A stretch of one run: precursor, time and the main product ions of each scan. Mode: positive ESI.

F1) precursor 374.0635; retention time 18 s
90.9770;13|98.9846;100|174.9926;24|176.9899;8|216.2686;5|246.7218;6|250.9997;8|252.9967;17|329.0044;9|371.7557;5.

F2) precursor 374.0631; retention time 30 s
90.9771;13|98.9846;100|174.9922;26|176.9893;16|251.0005;8|252.9974;11|280.7000;5|327.8684;9|329.0056;6|364.8958;5.

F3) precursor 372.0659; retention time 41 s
90.9772;12|98.9846;100|111.0448;6|147.0638;5|153.1865;3|165.8176;4|167.8454;4|174.9922;33|250.9998;15|258.8934;4|325.8715;5|327.0051;7.

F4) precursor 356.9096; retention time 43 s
90.9771;100|106.9508;2|127.9364;1|152.9582;2|163.9503;2|220.9340;77|287.8855;6|288.9218;36|288.9534;2.

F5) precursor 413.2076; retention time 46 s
85.0765;2|87.0446;6|90.9770;1|114.0912;1|140.0879;1|157.1020;1|158.0982;37|174.1124;3|180.0799;4|200.1092;1|256.1148;3|331.2033;32|353.1849;2|413.2066;100.

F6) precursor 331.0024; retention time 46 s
98.9845;100|100.9885;2|116.9949;1|140.0681;28|174.9921;6|176.9890;12|252.9969;2|254.9949;1.

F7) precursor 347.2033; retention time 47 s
87.0442;1|90.9771;2|97.8535;1|98.9846;9|147.9032;1|158.0982;12|160.1329;1|172.0941;9|176.9890;1|185.0420;19|200.1087;3|210.9086;2|330.0087;1|347.2037;100.

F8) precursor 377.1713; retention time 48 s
87.0447;1|90.9770;1|122.0577;14|132.1019;16|160.1326;3|186.0558;57|214.1048;100|244.1709;2|359.2711;12.

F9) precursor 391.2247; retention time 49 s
87.0446;8|90.9769;5|149.0232;33|157.1024;3|158.0982;100|167.0339;3|172.0943;3|174.1116;7|200.1083;15|214.1049;2|234.1342;6|262.9846;1|345.0381;1|391.2235;14.

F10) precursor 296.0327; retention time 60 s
87.0448;4|97.0766;4|125.0710;6|197.0002;4|208.8833;4|211.0163;56|226.8937;5|227.0112;39|229.0269;100|245.0218;24|253.8803;3|255.0060;51|255.0323;3|273.0165;95.

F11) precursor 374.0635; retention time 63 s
98.9846;100|132.1019;5|167.0617;4|174.9925;28|176.9890;10|181.9527;4|192.1236;4|211.1073;7|250.9998;7|252.9968;20|329.0034;9.

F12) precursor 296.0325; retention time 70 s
87.0445;4|90.9770;3|97.0765;5|125.0712;8|153.0656;3|197.0007;5|211.0163;53|211.0365;3|224.9952;3|227.0114;41|229.0269;100|245.0217;24|255.0060;53|273.0164;95.

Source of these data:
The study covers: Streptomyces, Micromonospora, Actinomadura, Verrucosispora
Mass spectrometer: Q Exactive
Preparation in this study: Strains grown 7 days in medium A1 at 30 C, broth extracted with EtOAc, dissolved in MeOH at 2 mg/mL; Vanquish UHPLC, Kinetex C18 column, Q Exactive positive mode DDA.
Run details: extract: ethyl acetate; method: Q Exactive, C18, positive mode; medium: medium A1; strain: PTE-006; material: bacterial culture crude extract; time: 7 days
Dataset: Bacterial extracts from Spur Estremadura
